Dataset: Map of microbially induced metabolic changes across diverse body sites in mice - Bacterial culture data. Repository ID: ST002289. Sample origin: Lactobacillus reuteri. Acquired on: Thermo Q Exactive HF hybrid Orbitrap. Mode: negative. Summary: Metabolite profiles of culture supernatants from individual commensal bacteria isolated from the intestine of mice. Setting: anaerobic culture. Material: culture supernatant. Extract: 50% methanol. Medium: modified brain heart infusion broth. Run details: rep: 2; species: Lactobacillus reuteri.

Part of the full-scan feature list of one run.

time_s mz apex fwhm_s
271 322.103 3.2e4 6
271 199.108 3.0e4 8
271 410.247 2.7e4 8
271 398.090 1.1e4 29
271 180.899 1.5e4 24
271 284.957 1.4e4 20
271 250.071 1.3e4 4
271 331.092 1.1e4 5
272 100.926 5.5e4 43
272 185.949 4.5e4 8
272 244.849 3.6e4 11
272 374.129 3.3e4 51
272 102.956 2.2e4 42
273 84.990 7.0e4 27
273 339.198 3.9e4 11
273 246.846 3.5e4 11
273 443.190 1.9e4 11
273 269.853 1.9e4 5
273 108.935 1.8e4 54
273 144.943 1.4e4 29
273 157.036 3.5e4 5
273 284.098 1.4e4 25
273 136.909 1.2e4 23
273 430.028 1.2e4 45
274 132.867 6.2e4 10
274 113.035 5.4e4 6
274 102.948 4.4e4 28
274 134.865 2.3e4 12
274 136.862 1.4e4 10
274 101.924 1.2e4 29
275 173.056 9.3e4 6
275 145.931 2.4e4 25
275 143.046 1.9e4 6
276 151.060 4.2e4 10
276 298.176 1.2e4 4
276 201.957 1.1e5 25
276 325.183 7.2e4 12
276 341.043 7.0e4 4
276 202.035 6.4e4 5
276 348.116 6.2e4 4
276 326.095 6.1e4 5
276 331.149 5.5e4 4
276 353.131 5.0e4 4
276 89.008 4.6e4 5
276 403.956 4.5e4 4
276 421.181 4.3e4 4
276 401.959 4.3e4 4
276 115.020 4.1e4 19
276 242.115 3.7e4 5
276 387.048 3.6e4 4
276 197.129 3.5e4 4
276 235.925 3.4e4 43
276 526.224 3.2e4 4
276 505.226 2.9e4 4
276 299.076 2.8e4 5
276 261.087 2.5e4 5
276 396.061 2.3e4 4
276 325.079 2.1e4 4
276 263.100 2.0e4 4
276 213.888 2.0e4 16
276 300.101 1.7e4 3
276 369.030 1.6e4 7
276 188.932 1.6e4 32
276 402.186 1.5e4 6
276 405.953 1.5e4 3
276 245.946 1.3e4 26
276 329.086 1.2e4 4
276 336.040 1.2e4 4
277 328.186 9.5e4 5
277 201.801 7.7e4 10
277 255.821 3.2e4 10
277 257.818 3.0e4 9
277 331.107 3.0e4 27
277 174.001 2.9e4 8
277 207.918 2.0e4 6
277 157.967 1.9e4 26
277 215.885 1.3e4 14
277 202.957 1.2e4 27
277 190.949 1.1e4 29
278 89.040 4.4e4 7
278 101.980 2.3e4 8
278 331.103 1.4e4 27
278 311.167 5.4e4 13
278 193.815 4.1e4 10
278 146.965 3.4e4 4
278 222.829 2.6e4 5
278 285.144 2.2e4 6
278 322.072 1.2e4 32
279 392.142 5.5e4 3
279 224.826 2.5e4 8
279 387.139 2.2e4 5
279 208.855 1.7e4 5
279 256.022 1.6e4 3
279 229.958 1.5e4 7
279 153.868 1.3e4 24
280 186.045 6.4e4 15
280 245.059 5.4e4 4
280 245.965 4.2e4 15
280 414.142 2.7e4 2
280 277.139 2.4e4 4
280 362.874 2.3e4 95
280 199.977 2.1e4 9
280 343.124 1.9e4 7
280 218.066 1.8e4 15
280 175.024 1.6e4 7
280 185.092 1.3e4 9
280 286.880 1.2e4 8
280 155.951 9.9e4 13
280 360.176 8.7e4 6
280 89.040 3.4e4 4
280 85.029 3.4e4 5
280 388.186 3.3e4 4
280 266.983 3.0e4 7
280 252.087 2.6e4 4
280 96.960 2.5e4 14
280 441.041 2.4e4 8
280 300.790 2.3e4 4
280 297.151 2.2e4 7
280 215.103 2.1e4 7
280 294.129 2.0e4 10
280 112.953 1.8e4 6
280 517.228 1.6e4 3
280 280.983 1.5e4 4
280 266.077 1.3e4 3
280 214.071 1.2e4 11
280 156.951 1.2e4 6
281 242.012 5.4e4 4
281 430.082 4.7e4 10
281 321.172 4.6e4 3
281 245.061 4.4e4 8
281 501.200 3.2e4 4
281 328.983 2.8e4 7
281 246.933 2.8e4 7
281 412.020 2.5e4 7
281 128.423 2.4e4 8
281 374.101 2.3e4 4
281 358.124 2.2e4 10
281 225.965 1.9e4 9
281 419.155 1.7e4 5
281 127.654 1.7e4 2
281 139.006 1.6e4 4
281 226.799 1.6e4 5
281 290.113 1.4e4 4
281 228.797 1.2e4 5
281 240.967 1.1e4 20
281 128.025 8.9e4 2
281 355.014 7.1e4 6
281 128.044 6.7e4 7
281 128.022 5.9e4 5
281 699.375 5.6e4 5
281 382.046 5.0e4 5
281 128.046 4.5e4 2
281 600.307 3.6e4 5
281 226.801 2.5e4 11
281 600.268 2.3e4 4
281 258.074 2.3e4 3
281 182.093 2.2e4 6
281 442.038 2.2e4 8
281 318.998 2.1e4 8
281 233.929 2.0e4 11
281 128.386 1.7e4 9
281 322.025 1.6e4 3
281 82.029 1.6e4 7
281 98.949 1.4e4 10
281 494.260 1.2e4 4
281 191.972 1.2e4 6
281 320.996 1.1e4 2
282 178.017 6.7e4 5
282 477.194 5.8e4 5
282 512.208 5.7e4 6
282 295.090 5.6e4 7
282 228.959 5.2e4 10
282 539.106 4.2e4 5
282 283.978 2.8e4 7
282 334.100 2.8e4 7
282 227.936 2.4e4 5
282 511.087 2.3e4 5
282 368.030 2.1e4 5
282 390.868 2.0e4 56
282 345.126 2.0e4 6
282 554.130 1.9e4 3
282 124.954 1.8e4 13
282 243.930 1.6e4 12
282 233.935 1.6e4 7
282 166.008 1.6e4 12
282 269.939 1.5e4 9
282 285.061 1.5e4 5
282 214.054 1.5e4 10
282 328.054 1.5e4 4
282 169.958 1.4e4 4
282 361.179 1.4e4 5
282 373.032 1.3e4 5
283 263.079 1.0e5 5
283 394.100 4.9e4 5
283 121.029 3.6e4 9
283 189.040 3.4e4 5
283 59.013 2.5e4 10
283 351.999 1.6e4 6
283 210.957 1.4e4 8
283 359.001 1.2e4 8
283 328.150 1.2e4 7
283 265.147 1.2e4 11
283 228.100 5.8e4 5
283 164.011 4.9e4 12
283 293.141 3.9e4 7
283 61.997 3.5e4 5
283 312.996 3.5e4 11
283 201.039 3.4e4 5
283 287.123 3.2e4 8
283 265.076 3.1e4 6
283 127.648 2.8e4 7
283 228.963 2.7e4 10
283 357.142 2.6e4 5
283 174.040 2.0e4 12
283 127.654 1.9e4 5
283 128.417 1.9e4 6
283 127.684 1.8e4 10
283 297.030 1.4e4 8
283 82.954 1.1e4 6
284 213.123 1.0e5 12
284 232.931 6.8e4 12
284 191.030 4.5e4 11
284 375.129 4.2e4 4
284 317.116 4.1e4 4
284 260.113 4.0e4 9
284 246.087 3.2e4 4
284 229.936 3.2e4 12
284 188.941 2.9e4 6
284 358.152 2.4e4 4
284 227.066 2.2e4 3
284 529.150 2.1e4 5
284 459.244 2.1e4 4
284 340.077 2.0e4 6
284 505.192 1.8e4 4
284 182.009 1.7e4 12
284 124.991 1.5e4 7
284 442.171 1.5e4 3
284 231.076 1.4e4 3
284 213.033 1.4e4 5
284 269.965 1.3e4 6
284 591.061 1.3e4 5
284 62.985 1.2e4 5
284 310.996 4.1e4 11
284 265.110 3.0e4 2
284 267.952 2.7e4 13
284 278.076 1.4e4 11
284 101.941 1.1e4 12
284 59.996 1.1e4 6
285 273.964 8.1e4 16
285 406.124 7.1e4 4
285 128.025 5.6e4 4
285 85.999 3.8e4 11
285 276.076 3.4e4 11
285 606.319 3.4e4 4
285 226.064 2.8e4 11
285 443.176 1.5e4 4
285 334.998 1.3e4 9
285 226.829 1.1e4 14
286 71.014 9.8e4 14
286 170.023 7.5e4 5
286 318.736 6.4e4 23
286 211.996 5.3e4 15
286 128.022 4.9e4 2
286 423.223 4.4e4 4
286 373.991 3.5e4 12
286 346.972 2.6e4 11
286 411.223 2.4e4 14
286 503.212 2.3e4 4
286 362.156 2.1e4 4
286 63.992 1.9e4 10
286 124.987 1.7e4 11
286 314.991 1.7e4 11
286 551.212 1.6e4 3
286 446.056 1.5e4 9
286 564.164 1.4e4 7
286 139.003 1.3e4 10
286 245.946 1.3e4 20
286 336.949 1.3e4 9
286 428.105 1.2e4 3
286 261.958 9.9e4 5
286 119.034 8.0e4 12
286 224.078 6.9e4 6
286 180.052 6.8e4 5
286 374.170 6.5e4 4
286 219.062 6.0e4 5
286 128.047 5.1e4 8
286 344.108 4.8e4 11
286 233.971 4.6e4 5
286 422.170 4.2e4 4
286 229.959 3.4e4 13
286 89.040 3.0e4 8
286 172.020 2.6e4 5
286 396.012 2.6e4 12
286 455.249 2.2e4 6
286 437.166 1.9e4 3
286 214.015 1.7e4 14
286 245.113 1.7e4 7
286 305.113 1.7e4 4
286 188.044 1.5e4 9
286 323.880 1.4e4 4
286 366.107 1.3e4 3
286 317.990 1.3e4 10
286 128.417 1.2e4 6
286 348.969 1.2e4 10
286 386.056 1.1e4 8
286 401.027 1.1e4 4
287 333.998 1.1e5 9
287 128.007 7.1e4 4
287 190.071 5.1e4 6
287 367.103 4.9e4 5
287 107.036 4.3e4 5
287 252.070 2.7e4 5
287 435.153 1.9e4 4
287 364.036 1.7e4 12
287 217.930 1.4e4 16
287 92.025 1.4e4 4
287 154.998 1.4e4 10
287 273.985 1.3e4 10
287 425.239 9.3e4 7
287 185.993 9.1e4 16
287 372.158 5.6e4 4
287 128.023 4.5e4 12
287 187.990 3.5e4 15
287 146.922 3.1e4 7
287 347.046 2.3e4 12
287 231.944 2.0e4 8
287 312.975 1.8e4 16
287 278.980 1.6e4 7
287 137.022 1.5e4 11
287 366.090 1.4e4 12
287 306.967 1.4e4 7
287 118.004 1.4e4 11
288 256.118 6.7e4 10
288 217.029 4.6e4 12
288 228.986 3.9e4 15
288 165.990 2.6e4 14
288 128.026 2.4e4 6
288 297.078 2.1e4 10
288 243.134 1.6e4 9
288 134.057 1.5e4 6
288 136.047 1.2e4 4
288 92.007 1.2e4 19
289 242.051 1.0e5 9
289 110.975 5.0e4 11
289 358.142 3.7e4 4
289 295.946 2.4e4 18
289 373.123 2.1e4 4
289 212.001 1.9e4 3
289 314.098 1.6e4 3
289 231.955 1.4e4 11
289 128.423 1.2e4 7
289 348.095 1.1e4 5
289 240.048 1.1e5 11
289 101.024 1.0e5 16
289 185.056 6.6e4 12
289 235.032 5.7e4 16
289 248.039 1.9e4 6
289 421.138 1.3e4 3
289 185.970 1.2e4 11
289 289.878 1.1e4 4
290 264.071 7.7e4 9
290 338.171 6.1e4 5
290 292.870 5.4e4 8
290 388.186 5.3e4 4
290 369.114 3.4e4 28
290 271.985 2.8e4 13
290 290.954 2.4e4 12
290 169.025 2.3e4 39
290 311.882 1.8e4 10
290 451.181 1.4e4 4
290 256.022 1.3e4 12
290 517.228 1.2e4 3
290 401.166 1.2e4 4
291 185.949 2.8e4 4
291 144.991 2.2e4 4
291 248.843 1.2e4 7
291 244.949 1.1e4 7
291 130.014 5.5e4 5
291 61.979 3.5e4 8
291 441.197 3.4e4 7
291 101.980 3.2e4 8
291 278.069 1.2e4 5
291 308.076 1.2e4 4
292 347.093 9.2e4 13
292 222.829 4.5e4 6
292 224.826 4.4e4 6
292 89.008 3.5e4 12
292 129.975 3.4e4 7
292 187.072 2.7e4 8
292 248.921 2.6e4 10
292 387.139 2.0e4 5
292 309.042 2.0e4 3
292 119.946 1.7e4 9
292 264.009 1.6e4 11
292 161.913 1.6e4 10
292 328.150 1.5e4 9
292 226.823 1.5e4 7
292 427.197 1.2e4 4
292 293.113 1.2e4 3
292 375.150 1.0e5 7
